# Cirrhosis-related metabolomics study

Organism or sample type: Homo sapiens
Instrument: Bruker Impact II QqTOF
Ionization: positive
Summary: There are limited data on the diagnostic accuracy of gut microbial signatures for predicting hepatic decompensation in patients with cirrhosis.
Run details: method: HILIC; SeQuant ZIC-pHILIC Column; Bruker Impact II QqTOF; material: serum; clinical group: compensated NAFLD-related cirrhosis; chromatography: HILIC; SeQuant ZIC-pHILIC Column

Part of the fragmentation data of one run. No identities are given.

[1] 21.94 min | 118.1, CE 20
strong (>30%): 72.1 118.1

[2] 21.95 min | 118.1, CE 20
strong (>30%): 118.1

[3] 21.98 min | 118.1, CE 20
strong (>30%): 118.1

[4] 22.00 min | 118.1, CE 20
strong (>30%): 118.1

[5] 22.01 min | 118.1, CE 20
strong (>30%): 118.1

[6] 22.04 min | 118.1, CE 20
strong (>30%): 118.1

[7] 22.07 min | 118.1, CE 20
strong (>30%): 118.1

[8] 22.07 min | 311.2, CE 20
strong (>30%): 311.2

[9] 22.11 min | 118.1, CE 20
strong (>30%): 118.1

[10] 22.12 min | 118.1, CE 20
strong (>30%): 118.1

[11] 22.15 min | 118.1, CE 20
strong (>30%): 118.1

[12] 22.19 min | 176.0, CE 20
strong (>30%): 118.1
